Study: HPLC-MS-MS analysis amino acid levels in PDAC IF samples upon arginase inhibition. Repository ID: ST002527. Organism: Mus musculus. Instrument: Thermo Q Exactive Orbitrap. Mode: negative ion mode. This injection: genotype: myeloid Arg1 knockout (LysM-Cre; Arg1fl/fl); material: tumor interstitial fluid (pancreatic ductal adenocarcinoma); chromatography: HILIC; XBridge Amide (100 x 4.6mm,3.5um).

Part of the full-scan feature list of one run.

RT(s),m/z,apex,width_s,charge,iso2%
710,147.030,4.2e5,139,-,-
710,138.088,3.9e5,19,-,-
710,138.098,3.2e5,25,1,64
710,138.264,9.4e4,19,-,-
710,138.075,8.9e4,24,-,-
710,315.150,8.5e4,18,-,-
710,212.026,8.0e4,27,-,-
710,137.922,6.8e4,10,-,-
710,133.009,4.9e4,53,-,-
710,88.936,4.6e4,27,-,-
710,137.340,4.2e4,9,-,-
710,137.757,2.8e4,21,-,-
710,133.056,1.9e4,107,-,-
712,65.014,7.9e5,19,-,-
712,189.124,1.8e5,22,1,-
712,138.137,1.7e5,10,-,-
712,138.101,1.6e5,24,3,-
712,135.030,9.9e4,36,-,-
712,89.047,9.9e4,19,-,-
712,105.046,6.3e4,25,-,-
712,138.083,5.8e4,22,-,-
712,125.900,4.4e4,28,-,-
712,138.853,4.4e4,18,-,-
712,198.049,4.0e4,30,-,-
712,315.042,3.6e4,55,-,-
713,89.034,6.0e4,32,-,-
713,138.035,5.4e4,19,-,-
713,137.342,3.7e4,21,-,-
713,139.098,2.8e4,31,-,-
715,131.091,1.7e5,21,-,-
715,137.755,7.2e4,22,-,-
715,138.431,5.9e4,25,-,-
715,89.044,5.1e4,13,-,-
715,89.200,4.1e4,6,-,-
715,138.081,3.7e4,34,-,-
715,307.151,2.6e4,27,-,-
715,174.041,1.9e4,60,-,-
716,112.052,7.8e5,29,-,-
716,138.049,1.2e5,19,-,-
716,192.023,7.2e4,99,-,-
716,89.054,3.8e4,55,-,-
716,193.024,2.3e4,63,-,-
718,138.114,5.4e4,16,-,-
718,145.092,3.7e4,10,-,-
718,285.271,1.9e4,72,-,-
719,89.002,1.0e5,12,-,-
719,89.015,7.9e4,13,-,-
719,133.009,4.4e4,40,-,-
719,140.986,2.8e4,31,-,-
721,265.116,4.3e4,36,-,-
721,89.200,4.1e4,9,-,-
721,304.188,3.4e4,24,-,-
721,130.023,3.2e4,187,-,-
721,125.900,3.2e4,12,-,-
721,398.032,2.1e4,74,-,-
722,146.096,5.7e4,30,-,-
722,319.064,3.0e4,24,-,-
722,257.045,2.4e4,25,-,-
724,219.089,3.8e4,30,-,-
724,209.081,3.7e4,31,-,-
725,152.109,1.7e5,27,-,-
725,145.103,4.5e4,13,-,-
725,235.115,3.9e4,30,-,-
725,121.014,2.2e4,49,-,-
726,89.022,2.2e5,19,-,-
726,227.101,9.8e4,30,-,-
726,243.075,9.5e4,31,-,-
726,145.092,6.5e4,19,-,-
726,89.417,2.2e4,64,-,-
726,249.100,2.1e4,24,-,-
728,182.109,8.9e4,34,-,-
728,138.050,6.5e4,21,-,-
728,281.090,5.7e4,30,-,-
728,271.081,4.4e4,31,-,-
728,152.115,4.1e4,30,-,-
728,203.057,2.9e4,40,-,-
728,147.102,2.6e4,24,-,-
728,119.039,2.2e4,10,-,-
728,130.092,1.9e4,9,-,-
729,98.972,5.7e5,19,-,-
729,241.086,4.6e4,34,-,-
729,182.116,3.4e4,33,-,-
729,371.105,2.3e4,31,-,-
731,74.025,7.1e5,39,-,-
731,89.048,8.8e4,10,-,-
731,160.117,2.6e4,25,-,-
731,85.008,2.3e4,49,-,-
732,251.089,4.3e4,31,-,-
732,255.108,3.4e4,36,-,-
732,99.971,2.5e4,80,-,-
735,98.972,5.1e5,24,-,-
735,159.114,2.8e5,31,-,-
735,178.945,6.0e4,62,-,-
735,196.055,2.4e4,21,-,-
735,136.101,2.2e4,76,-,-
735,140.986,1.9e4,11,-,-
737,137.105,6.8e5,9,1,-
737,89.001,7.8e4,12,-,-
737,133.009,3.0e4,41,-,-
738,141.011,4.7e4,26,-,-
738,89.200,4.4e4,13,-,-
738,253.093,2.0e4,129,-,-
740,125.900,3.8e4,20,-,-
740,156.985,2.4e4,11,-,-
741,140.012,6.2e5,66,-,-
743,89.044,5.6e4,12,-,-
746,89.002,9.6e4,18,-,-
746,89.055,3.3e4,17,-,-
746,60.020,3.2e4,24,-,-
746,140.986,2.4e4,14,-,-
747,89.015,6.0e4,15,-,-
749,89.201,4.5e4,11,-,-
754,88.850,4.9e4,21,-,-
754,323.146,4.0e4,23,-,-
754,130.092,2.0e4,58,-,-
755,112.052,7.6e5,15,-,-
755,89.034,5.1e4,15,-,-
755,141.023,5.1e4,61,-,-
757,89.001,8.8e4,8,-,-
757,141.012,4.5e4,46,-,-
757,141.024,2.3e4,36,-,-
757,198.976,2.3e4,12,-,-
758,92.928,1.2e5,40,-,-
758,94.925,8.3e4,30,-,-
758,141.011,5.1e4,35,-,-
760,156.984,2.7e4,51,-,-
763,119.017,5.6e5,148,-,-
763,228.993,1.2e5,102,-,-
763,135.030,4.4e4,30,-,-
763,89.200,3.8e4,9,-,-
763,223.997,1.9e4,82,-,-
764,130.051,1.3e5,48,-,-
764,105.046,6.6e4,82,-,-
764,89.036,4.4e4,17,-,-
766,137.105,7.7e5,30,-,-
766,125.900,4.0e4,21,-,-
767,98.972,4.5e5,20,-,-
767,142.999,8.6e4,17,-,-
769,89.028,1.9e5,15,-,-
769,89.113,6.9e4,8,-,-
769,89.015,6.1e4,29,-,-
769,88.937,3.4e4,21,-,-
769,200.986,2.2e4,61,-,-
769,89.417,1.9e4,12,-,-
770,88.995,3.9e4,14,-,-
772,156.986,2.4e4,27,-,-
772,121.944,2.3e4,26,-,-
772,140.986,1.9e4,24,-,-
773,89.047,1.0e5,24,-,-
773,141.013,4.4e4,11,-,-
773,88.850,3.9e4,8,-,-
773,228.000,2.5e4,53,-,-
775,61.990,2.0e4,11,-,-
776,130.051,1.3e5,14,1,-
776,125.900,3.8e4,21,-,-
779,98.972,4.0e5,8,-,-
779,173.130,2.6e4,27,-,-
781,146.966,9.0e4,37,-,-
781,61.020,3.1e4,9,-,-
781,236.916,2.0e4,70,-,-
781,138.099,1.9e4,15,-,-
786,140.986,2.2e4,17,-,-
787,137.105,6.8e5,26,-,-
787,98.972,3.6e5,18,-,-
789,88.850,4.9e4,8,-,-
789,254.015,4.0e4,46,-,-
789,119.031,2.5e4,52,-,-
789,241.030,2.4e4,44,-,-
790,89.014,5.0e4,12,-,-
792,89.001,7.5e4,9,-,-
792,89.055,3.9e4,17,-,-
793,101.024,5.6e5,43,-,-
793,89.044,4.5e4,11,-,-
793,114.936,3.2e4,18,-,-
793,135.031,2.9e4,31,-,-
795,156.984,2.7e4,82,-,-
798,60.020,2.9e4,11,-,-
801,89.034,5.9e4,18,-,-
802,89.002,1.1e5,32,-,-
802,89.015,6.4e4,34,-,-
802,140.972,1.9e4,52,-,-
804,114.056,6.4e5,20,-,-
804,141.011,4.2e4,21,-,-
804,89.054,4.0e4,14,-,-
805,101.024,6.0e5,21,-,-
805,125.900,6.1e4,11,-,-
807,141.023,4.8e4,52,-,-
807,89.034,3.5e4,18,-,-
808,92.035,1.2e5,139,-,-
808,88.849,4.8e4,15,-,-
810,141.011,3.6e4,11,-,-
810,140.986,2.6e4,31,-,-
812,74.025,5.4e5,11,-,-
812,89.199,5.6e4,6,-,-
812,142.999,4.5e4,11,-,-
813,137.105,6.1e5,14,-,-
815,61.990,1.9e4,8,-,-
816,89.002,1.1e5,25,-,-
818,89.015,5.5e4,20,-,-
819,89.022,2.6e5,35,-,-
